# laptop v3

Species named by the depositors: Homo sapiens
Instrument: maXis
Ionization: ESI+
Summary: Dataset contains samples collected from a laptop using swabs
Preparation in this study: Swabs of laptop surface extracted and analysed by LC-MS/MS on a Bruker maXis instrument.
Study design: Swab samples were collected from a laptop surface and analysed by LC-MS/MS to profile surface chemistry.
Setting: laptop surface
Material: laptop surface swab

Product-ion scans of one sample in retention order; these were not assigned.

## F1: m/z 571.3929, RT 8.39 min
++++ (>50%): 317.1718 415.3168 | +++ (15-50%): 133.0977 286.1596 291.1515 291.8761 318.1780 319.1849 344.1919 355.2809 567.9140 569.4370 569.7257 571.3973

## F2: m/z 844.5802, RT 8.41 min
++++ (>50%): 844.5777 | +++ (15-50%): 841.5671 841.5822 841.6044 | ++ (4-15%): 226.9494 287.1428 457.3294 585.3397 777.5879 792.4861 818.1956 840.8395 841.8672 842.5709

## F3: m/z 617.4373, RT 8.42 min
++++ (>50%): 617.4345 | +++ (15-50%): 333.1663 615.4376 | ++ (4-15%): 221.1218 285.2555 293.2231 299.8972 315.1571 317.1777 334.1641 335.1834 363.2234 443.3409 615.3536

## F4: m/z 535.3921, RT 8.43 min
++++ (>50%): 535.3939 | ++ (4-15%): 236.1995 277.1837 278.1764 279.1689 314.1609 380.6974 467.3126 467.4674 489.3363 524.2604 533.3749 533.4098 533.4796

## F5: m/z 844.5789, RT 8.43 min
++++ (>50%): 844.5791 | ++ (4-15%): 235.0883 267.1573 365.1411 433.9245 819.1965 819.5273 831.2151 841.0569 841.5800 841.7225 841.8840 842.5635 843.0587

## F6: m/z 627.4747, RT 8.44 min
++++ (>50%): 627.4771 | +++ (15-50%): 345.2034 371.2302 625.4152 625.4590 625.9232 | ++ (4-15%): 333.1648 343.1989 347.2189 373.1884 437.2821 595.3823 602.4121 624.4908

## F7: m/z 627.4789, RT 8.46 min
++++ (>50%): 627.4785 | +++ (15-50%): 345.2059 347.2237 625.4579 | ++ (4-15%): 333.1668 343.1785 346.2086 371.2383 375.2125 453.3883 562.4082 624.4574 625.4474 625.9334

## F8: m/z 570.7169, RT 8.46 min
++++ (>50%): 570.7150 | +++ (15-50%): 315.1551 | ++ (4-15%): 100.0750 261.1442 289.1793 310.1111 317.1683 317.2102 319.1881 505.3869 567.4562 567.9131 568.3846 568.4565

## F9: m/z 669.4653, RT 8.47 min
++++ (>50%): 669.4633 | ++ (4-15%): 226.9479 265.9591 415.2139 417.2216 640.4480 640.9410 649.0986 654.1678 657.4219 666.4559 666.5200 666.7593 667.4600

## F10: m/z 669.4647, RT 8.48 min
++++ (>50%): 669.4647 | ++ (4-15%): 226.9503 417.2259 640.4504 649.1049 653.9331 667.0948 667.4493 | + (<4%): 158.9614 255.1259 317.1841 415.3014 666.4335 666.5193

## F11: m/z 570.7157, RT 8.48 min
++++ (>50%): 315.1540 570.7169 | +++ (15-50%): 261.1475 316.1592 317.1707 | ++ (4-15%): 226.9544 226.9946 289.1717 317.2126 365.1427 415.3113 446.2561 516.6715 567.3864

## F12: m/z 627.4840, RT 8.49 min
++++ (>50%): 345.2014 627.4807 | +++ (15-50%): 109.1021 120.9825 233.0765 289.1514 327.2261 343.1748 345.1595 346.2502 347.2201 372.2523 562.4153 625.4463

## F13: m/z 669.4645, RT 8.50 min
++++ (>50%): 669.4661 | + (<4%): 226.9484 311.2931 413.2600 417.2246 648.7607 649.0947 653.4413 666.1068 666.4827 666.7679 667.1021 667.4418 667.9475

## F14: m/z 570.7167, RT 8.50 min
++++ (>50%): 570.7155 | +++ (15-50%): 315.1552 | ++ (4-15%): 158.9684 226.9557 261.1412 317.1705 319.1842 350.2395 395.3621 568.4045 | + (<4%): 227.9634 285.1631 289.1922 295.1915

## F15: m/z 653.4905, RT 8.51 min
++++ (>50%): 401.2249 653.4935 | +++ (15-50%): 346.2060 371.2391 651.5079 | ++ (4-15%): 313.1936 345.1958 345.2801 399.2184 402.2344 527.3118 649.4399 649.5878 650.5142

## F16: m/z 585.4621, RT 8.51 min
++++ (>50%): 585.4614 | +++ (15-50%): 226.9483 301.1395 303.1498 329.2088 411.3557 583.4509 | ++ (4-15%): 243.0085 317.1719 330.2134 558.0069 560.5934 565.3730 582.4293

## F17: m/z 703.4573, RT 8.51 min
++++ (>50%): 669.4643 669.9652 701.4939 | +++ (15-50%): 226.9515 365.1383 417.2210 670.4670 670.9717 | ++ (4-15%): 419.2401 690.2241 700.4811 700.9496 701.2031 701.7103

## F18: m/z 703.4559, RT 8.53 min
++++ (>50%): 669.4641 669.9644 | +++ (15-50%): 226.9517 365.1339 670.4688 701.4926 | ++ (4-15%): 158.9649 362.9294 417.2286 430.9095 668.4737 670.9783 700.4708 701.1937

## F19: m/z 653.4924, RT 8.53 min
++++ (>50%): 401.2272 | +++ (15-50%): 653.4961 | ++ (4-15%): 97.0956 226.9497 313.1997 371.2465 399.2192 402.2335 544.3428 559.3844 619.9063 649.7876 650.4935 651.5159

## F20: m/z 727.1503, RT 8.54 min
++++ (>50%): 685.4368 | +++ (15-50%): 686.4358 687.4423 725.4888 | ++ (4-15%): 473.3051 688.4323 691.9784 712.1951 712.4616 723.5490 724.5538 724.8366 725.5507 727.1437

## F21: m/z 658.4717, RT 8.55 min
++++ (>50%): 401.2287 | +++ (15-50%): 402.2337 655.4589 658.4724 | ++ (4-15%): 116.1133 173.1524 231.1991 377.2190 387.2721 403.2377 591.4300 654.9415 655.9348 656.4798

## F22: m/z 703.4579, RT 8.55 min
++++ (>50%): 669.4637 669.9637 | +++ (15-50%): 226.9523 670.4681 701.4948 | ++ (4-15%): 365.1336 417.2231 663.4579 670.9662 671.4768 690.1955 700.4857 700.9457 701.2017

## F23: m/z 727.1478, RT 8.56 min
++++ (>50%): 685.4337 | +++ (15-50%): 686.4394 | ++ (4-15%): 687.4368 688.4459 725.5079 725.5674 727.1503 | + (<4%): 226.9525 590.4378 619.4287 681.4404 724.5280 724.8337 725.1630

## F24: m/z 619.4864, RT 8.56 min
++++ (>50%): 617.4319 | +++ (15-50%): 209.0752 226.9510 263.1636 361.2373 433.3369 582.8887 616.4235 616.4582 616.4753 617.9110 | ++ (4-15%): 169.0998 415.4686 617.3581

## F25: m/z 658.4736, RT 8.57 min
++++ (>50%): 401.2298 | +++ (15-50%): 115.1101 173.1526 214.1547 402.2294 655.4458 656.4589 658.4675 | ++ (4-15%): 607.3981 654.4363 654.9390 655.9412 656.1475 656.4962

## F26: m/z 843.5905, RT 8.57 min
++++ (>50%): 843.5931 | ++ (4-15%): 226.9512 265.9650 430.9149 466.2654 752.7928 779.5833 814.2711 819.8779 820.2079 820.5192 823.5485 839.8892 841.5835

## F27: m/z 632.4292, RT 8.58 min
++++ (>50%): 226.9532 632.4299 | +++ (15-50%): 158.9643 628.7606 629.4437 629.4847 630.4303 | ++ (4-15%): 347.2175 375.2434 561.4178 563.4288 629.0914 629.9083 630.4875

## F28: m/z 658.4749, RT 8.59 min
++++ (>50%): 401.2291 658.4721 | +++ (15-50%): 173.1534 185.1328 402.2300 654.9434 655.4473 | ++ (4-15%): 231.1969 243.1757 365.1393 403.2390 429.2766 445.3182 656.4801

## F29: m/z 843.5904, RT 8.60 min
++++ (>50%): 843.5888 | +++ (15-50%): 841.5858 | ++ (4-15%): 226.9504 771.2253 777.5729 798.5222 802.5788 819.8677 822.5385 826.3052 839.7755 840.0941 841.2557 841.7459

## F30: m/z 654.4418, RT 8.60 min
++++ (>50%): 401.2282 654.4399 | +++ (15-50%): 173.1556 402.2313 651.5067 652.4470 652.5182 | ++ (4-15%): 214.1516 241.1004 311.2133 371.2443 411.3515 651.4458 652.9341

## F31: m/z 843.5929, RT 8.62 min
++++ (>50%): 843.5917 | +++ (15-50%): 841.5830 | ++ (4-15%): 186.1211 226.9537 265.9579 362.9313 499.3674 601.4387 671.0036 789.2286 820.2025 839.6461 841.5000 841.6777

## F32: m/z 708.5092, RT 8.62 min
++++ (>50%): 439.2036 495.2665 551.3281 670.9746 | +++ (15-50%): 109.0609 440.2019 496.2667 552.3344 607.3858 663.4484 664.4570 685.4520 705.4840 705.5370

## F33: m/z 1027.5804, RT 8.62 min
++++ (>50%): 365.1357 | +++ (15-50%): 366.1402 | ++ (4-15%): 226.9533 265.9572 685.4321 686.4434 | + (<4%): 255.0677 363.1786 366.1932 367.1463 401.9269 420.8824 581.3200 629.4255

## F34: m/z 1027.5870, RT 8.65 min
++++ (>50%): 365.1353 | +++ (15-50%): 366.1416 | ++ (4-15%): 178.1287 193.1203 226.9547 265.9638 363.2169 365.1830 367.1366 445.2541 685.4357 686.4313 795.7058 908.1274

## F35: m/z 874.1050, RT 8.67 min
++++ (>50%): 874.1047 | +++ (15-50%): 843.5883 844.1068 871.6199 | ++ (4-15%): 226.9524 244.1667 265.9655 430.9129 553.3807 837.5505 845.0848 870.9357 871.2601 872.5983

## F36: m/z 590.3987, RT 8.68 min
++++ (>50%): 590.3953 | +++ (15-50%): 142.9366 588.4118 | ++ (4-15%): 207.0826 226.9444 293.1902 320.8609 333.1932 333.2215 570.0563 570.7162 587.4355 587.6221 588.7200

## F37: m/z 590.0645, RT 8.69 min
++++ (>50%): 590.0624 | +++ (15-50%): 142.9356 331.1856 587.4090 588.4172 | ++ (4-15%): 333.1957 365.1467 480.3160 571.0659 586.6769 587.5385 587.8909 588.4693 588.5620

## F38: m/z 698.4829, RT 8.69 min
++++ (>50%): 698.4814 | +++ (15-50%): 226.9501 | ++ (4-15%): 362.9205 415.1971 417.2235 418.2162 668.1853 669.4534 679.6909 695.4509 695.5298 696.4708 696.5247 696.9676

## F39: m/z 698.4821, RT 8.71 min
++++ (>50%): 698.4817 | +++ (15-50%): 226.9493 | ++ (4-15%): 287.0838 362.9178 417.2214 669.4698 672.7764 679.4984 679.6854 679.9724 695.5217 696.4812 696.5057 696.9601

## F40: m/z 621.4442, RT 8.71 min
++++ (>50%): 619.4526 621.4452 | +++ (15-50%): 164.9178 | ++ (4-15%): 111.0819 143.9384 195.0984 263.1640 345.0664 361.2425 363.2175 366.1344 433.3385 618.4625 618.9294

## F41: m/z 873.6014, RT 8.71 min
++++ (>50%): 873.6008 | +++ (15-50%): 871.6162 871.6327 871.6502 | ++ (4-15%): 226.9546 265.9634 430.9074 843.5878 844.0867 844.5771 852.8721 869.8842 870.6133 870.8939

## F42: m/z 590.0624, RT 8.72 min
++++ (>50%): 590.0610 | +++ (15-50%): 587.4351 | ++ (4-15%): 142.9387 226.9446 263.1563 279.2087 305.1718 347.2326 512.2728 520.4031 570.0524 587.4062 587.4934 587.8776

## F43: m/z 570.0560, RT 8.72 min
++++ (>50%): 570.0521 | +++ (15-50%): 158.9612 226.9523 400.2404 | ++ (4-15%): 200.9523 211.8480 213.1866 225.1106 500.3620 501.3366 545.9755 566.4082 567.3774 567.6339

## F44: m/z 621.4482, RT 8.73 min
++++ (>50%): 621.4498 | +++ (15-50%): 619.4485 | ++ (4-15%): 82.0130 164.9192 211.0953 310.1740 363.2146 365.2191 433.3476 434.3476 588.9527 603.0796 618.4547 | + (<4%): 479.2578

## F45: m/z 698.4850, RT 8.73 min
++++ (>50%): 698.4858 | + (<4%): 226.9513 265.9600 320.8548 362.9303 417.2203 419.2881 430.9169 627.4495 631.4731 687.2220 696.2040 696.5017 696.7725

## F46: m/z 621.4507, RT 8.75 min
++++ (>50%): 621.4468 | +++ (15-50%): 164.9206 433.3511 618.4696 619.4503 | ++ (4-15%): 197.9789 211.0949 217.0429 271.0595 361.2491 419.9278 440.3617 619.5695 619.6131

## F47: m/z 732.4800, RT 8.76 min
++++ (>50%): 698.4819 698.9824 | +++ (15-50%): 699.4894 729.5198 730.5599 | ++ (4-15%): 226.9529 477.2750 697.4713 699.9880 700.9966 715.9495 730.4612 730.5174 730.8034

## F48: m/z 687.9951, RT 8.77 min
++++ (>50%): 685.4320 685.4991 686.4382 | +++ (15-50%): 173.1535 185.1337 379.2442 401.2278 402.2336 403.2421 668.4374 683.9642 684.4808 684.4910 686.1039

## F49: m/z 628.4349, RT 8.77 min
++++ (>50%): 628.4330 | +++ (15-50%): 317.1698 625.4463 | ++ (4-15%): 229.8018 319.2399 341.1779 345.2080 362.9295 438.7899 605.4262 609.9066 626.4375 626.4954 626.9241

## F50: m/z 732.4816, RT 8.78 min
++++ (>50%): 698.4861 698.9860 | +++ (15-50%): 699.4875 699.9886 729.5199 | ++ (4-15%): 226.9514 337.1126 475.3022 712.4527 712.4916 728.4895 728.9949 730.5479 732.4796

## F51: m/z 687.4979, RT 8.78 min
++++ (>50%): 685.4345 685.5052 687.4963 | +++ (15-50%): 173.1585 214.1587 231.1953 243.1798 271.9204 371.2315 401.2334 405.2260 683.4570 683.9639 684.4617

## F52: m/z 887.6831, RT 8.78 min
++++ (>50%): 887.6732 | +++ (15-50%): 885.6282 | ++ (4-15%): 226.9527 379.2227 601.3293 613.4145 629.3923 747.5119 868.5627 868.6037 883.2366 883.6705 884.6487 885.9168

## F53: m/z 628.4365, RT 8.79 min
++++ (>50%): 628.4380 | +++ (15-50%): 345.2033 626.4557 | ++ (4-15%): 317.1803 319.1890 347.2132 351.2164 365.1318 456.2884 590.3934 612.6464 624.7695 625.3956 625.4337

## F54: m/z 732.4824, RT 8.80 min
++++ (>50%): 698.4891 698.9896 | +++ (15-50%): 699.4883 | ++ (4-15%): 226.9516 699.9906 715.4468 715.6989 716.1997 729.5335 730.5226 | + (<4%): 443.2762 701.0004 706.4797 729.8588

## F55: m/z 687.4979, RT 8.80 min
++++ (>50%): 173.1528 685.5047 | +++ (15-50%): 115.1114 214.1530 272.2023 371.2287 401.2312 403.2352 429.2776 683.4663 683.9639 684.4760 684.9648 685.4559

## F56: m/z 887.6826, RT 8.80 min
++++ (>50%): 887.6790 | ++ (4-15%): 232.9130 332.9319 603.3584 629.3962 631.4224 868.5620 883.6177 883.6630 884.6112 884.6216 884.6451 885.1740 885.6274

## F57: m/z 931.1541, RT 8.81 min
++++ (>50%): 931.1515 | +++ (15-50%): 927.6601 928.6537 | ++ (4-15%): 129.9898 166.9174 186.8859 207.1085 404.2310 537.9101 616.4819 634.6649 699.5059 872.2413 885.9374

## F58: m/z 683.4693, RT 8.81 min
++++ (>50%): 683.4692 | +++ (15-50%): 115.1132 173.1541 401.2252 402.2273 679.6986 681.4720 | ++ (4-15%): 231.1919 399.2159 487.3380 646.6792 658.1020 680.9724 681.5416

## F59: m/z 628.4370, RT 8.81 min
++++ (>50%): 628.4388 | +++ (15-50%): 347.2169 | ++ (4-15%): 226.9598 315.1587 317.1721 343.2314 344.1810 345.2028 348.2229 431.2180 435.9299 624.9315 625.4220 626.9222

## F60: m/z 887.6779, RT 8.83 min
++++ (>50%): 887.6775 | +++ (15-50%): 885.6276 | ++ (4-15%): 132.9955 263.1156 265.9630 629.4029 631.4181 632.4136 719.5156 764.1554 859.5804 868.2130 883.6198 883.6578

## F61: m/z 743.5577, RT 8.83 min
++++ (>50%): 741.5297 743.5584 | +++ (15-50%): 226.9515 | ++ (4-15%): 265.9606 362.9369 401.9322 430.9157 485.2807 486.2949 698.9820 724.8488 726.4769 740.5282 740.8311

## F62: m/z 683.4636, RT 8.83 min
++++ (>50%): 173.1517 681.4537 683.4635 | +++ (15-50%): 116.1133 231.1947 265.9639 366.1372 403.2424 617.4688 640.6776 643.3632 668.0223 668.4206 681.5109

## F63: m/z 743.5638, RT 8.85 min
++++ (>50%): 743.5598 | +++ (15-50%): 485.2853 486.2900 741.5363 | ++ (4-15%): 226.9569 265.9631 445.2656 487.3025 487.3108 573.3865 698.9825 699.4807 726.7204 735.0997

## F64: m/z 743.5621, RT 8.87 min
++++ (>50%): 743.5622 | +++ (15-50%): 226.9499 485.2856 741.5594 | ++ (4-15%): 129.9868 242.1478 265.9614 433.2159 434.7176 441.3098 463.2490 699.4772 707.4665 720.1312

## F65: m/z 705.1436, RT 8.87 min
++++ (>50%): 226.9497 703.5134 705.1434 | +++ (15-50%): 158.9617 362.9223 365.1341 430.9115 610.3883 701.0013 701.4930 701.7134 702.4911 703.2512 703.4651

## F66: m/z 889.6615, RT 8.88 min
++++ (>50%): 631.4203 886.6003 887.6781 889.6594 | +++ (15-50%): 135.0830 261.1470 395.2531 629.3844 630.4066 632.4177 675.5077 747.5314 885.6765 885.9257

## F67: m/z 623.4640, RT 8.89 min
++++ (>50%): 211.0944 623.4640 | +++ (15-50%): 159.1147 395.3694 620.5043 | ++ (4-15%): 109.0671 110.1079 129.9851 329.2047 341.2188 396.3709 620.4466 621.4424 621.4792

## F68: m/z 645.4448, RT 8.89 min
++++ (>50%): 233.0765 | +++ (15-50%): 119.0830 129.9889 148.1202 159.9747 226.9521 333.1716 335.1831 345.2438 361.2035 361.2301 389.2314 391.2348 643.4579

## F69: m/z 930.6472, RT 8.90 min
++++ (>50%): 930.6500 | +++ (15-50%): 927.6481 928.6517 928.6683 928.6918 928.7151 | ++ (4-15%): 226.9496 469.9275 645.4435 793.5679 825.5867 896.1100 917.3125 926.6321

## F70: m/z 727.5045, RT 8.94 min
++++ (>50%): 727.5040 | +++ (15-50%): 262.2507 698.4866 | ++ (4-15%): 158.9596 593.4439 661.4473 685.4230 686.4395 702.4645 723.5774 724.8322 725.1743 725.5240 725.9035

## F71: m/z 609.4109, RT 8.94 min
++++ (>50%): 609.4120 | +++ (15-50%): 607.4123 607.4852 | ++ (4-15%): 130.0073 135.0045 265.9675 283.2573 350.2390 365.1360 573.8959 606.3972 606.4710 607.0795 607.7343

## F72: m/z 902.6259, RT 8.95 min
++++ (>50%): 902.6202 | +++ (15-50%): 226.9480 362.9261 430.9095 899.6417 900.5750 900.6478 | ++ (4-15%): 265.9632 365.1345 498.8997 848.5443 888.5627 899.7114 900.0977

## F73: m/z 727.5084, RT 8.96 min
++++ (>50%): 727.5061 | ++ (4-15%): 262.2542 546.5311 593.4510 685.4377 698.4817 706.1176 723.5262 724.5039 724.5504 724.8352 725.1644 725.5021 725.6340

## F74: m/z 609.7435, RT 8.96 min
++++ (>50%): 609.7439 | +++ (15-50%): 607.4837 | ++ (4-15%): 243.2129 301.1349 301.1694 525.7009 558.6601 574.3872 580.4365 592.7513 606.0713 606.9466 607.4048 607.9027

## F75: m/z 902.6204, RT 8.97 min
++++ (>50%): 902.6232 | +++ (15-50%): 226.9490 899.7088 | ++ (4-15%): 250.1714 265.9630 298.9786 362.9247 498.8958 561.4503 601.4424 725.9578 899.6281 900.6224 900.6344

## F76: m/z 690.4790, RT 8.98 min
++++ (>50%): 687.4548 688.1333 688.5081 690.4746 | +++ (15-50%): 145.9593 216.9196 226.9483 265.9568 362.9328 401.9406 433.2979 687.5085 687.7879 688.4512

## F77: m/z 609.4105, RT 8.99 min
++++ (>50%): 609.4100 | +++ (15-50%): 607.4776 | ++ (4-15%): 130.9139 226.9571 243.1730 265.9605 267.1581 283.2581 332.1805 365.1375 547.6049 606.4150 607.4412 607.4551

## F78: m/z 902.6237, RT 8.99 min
++++ (>50%): 902.6257 | +++ (15-50%): 226.9523 362.9219 899.6320 | ++ (4-15%): 559.5185 566.8845 803.4586 856.2274 888.0317 898.6499 898.7573 899.6917 900.6194 900.6766

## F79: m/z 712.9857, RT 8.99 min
++++ (>50%): 687.4580 712.9873 | +++ (15-50%): 226.9494 265.9621 431.2867 543.9859 576.6255 709.4732 709.5382 710.2183 710.4379 710.4778 710.5427 711.0026

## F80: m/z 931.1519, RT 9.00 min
++++ (>50%): 931.1540 | +++ (15-50%): 927.6260 927.6945 928.6591 | ++ (4-15%): 226.9527 362.9203 430.9091 764.8444 902.6326 903.1065 905.2518 927.1306 927.8978 928.5824

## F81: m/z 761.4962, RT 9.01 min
++++ (>50%): 727.5048 728.0078 | +++ (15-50%): 726.5012 728.5062 729.0103 758.5881 759.5368 | ++ (4-15%): 502.2729 726.9916 740.4554 757.5283 758.5565 758.5764 759.5644

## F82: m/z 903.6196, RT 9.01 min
++++ (>50%): 903.6300 | +++ (15-50%): 226.9515 362.9280 430.9116 900.6224 901.6719 902.1149 | ++ (4-15%): 158.9615 566.8734 717.1229 889.3184 899.6086 900.6852 901.2531

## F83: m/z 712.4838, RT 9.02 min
++++ (>50%): 712.4866 | +++ (15-50%): 158.9597 226.9531 709.5416 710.4675 | ++ (4-15%): 173.1556 265.9614 303.9399 417.2237 427.2939 429.2675 687.4847 710.5374 710.9780

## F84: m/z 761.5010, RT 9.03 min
++++ (>50%): 727.5037 728.0079 | +++ (15-50%): 728.5109 | ++ (4-15%): 216.9198 226.9513 362.9253 704.2322 729.0147 757.5585 758.5600 758.8188 759.0355 759.5469 759.6547

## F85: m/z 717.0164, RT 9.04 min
++++ (>50%): 173.1541 226.9476 243.9389 397.2717 713.0089 713.5424 713.6390 714.5234 | +++ (15-50%): 213.9953 573.8881 647.5653 682.4456 704.9711 715.0078

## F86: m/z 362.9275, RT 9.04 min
++++ (>50%): 158.9687 226.9515 | +++ (15-50%): 60.0305 82.9087 129.9895 136.0670 160.9696 163.0704 171.1154 249.0566 252.1225 305.2038 354.2894 361.2092

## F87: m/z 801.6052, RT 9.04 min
++++ (>50%): 801.5950 | +++ (15-50%): 226.9576 362.9252 799.6109 800.0771 | ++ (4-15%): 123.0386 391.9155 463.0125 762.6958 780.5085 780.8740 787.7650 797.5434 798.1954

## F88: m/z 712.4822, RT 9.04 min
++++ (>50%): 712.4808 | +++ (15-50%): 214.1560 231.1971 365.1282 684.4418 687.4528 688.1269 688.5057 690.7632 692.8013 708.9648 709.5584 710.4908 710.5745

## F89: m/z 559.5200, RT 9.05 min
++++ (>50%): 559.5159 | +++ (15-50%): 119.0871 151.1142 154.0051 158.9676 234.1206 273.1524 291.2013 297.1528 333.2397 444.3644 557.3408 557.3896 557.4377

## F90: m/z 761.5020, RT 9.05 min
++++ (>50%): 727.5079 728.0087 | +++ (15-50%): 728.5096 729.0114 | ++ (4-15%): 226.9522 265.9617 727.6035 729.5023 757.5795 758.5867 759.5345 | + (<4%): 726.2236 726.9167 742.2475

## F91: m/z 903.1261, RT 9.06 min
++++ (>50%): 903.1232 | +++ (15-50%): 362.9285 900.6202 | ++ (4-15%): 226.9498 265.9639 294.9361 430.9145 559.5150 560.5216 590.4508 872.6243 899.6002 900.6879 901.2275
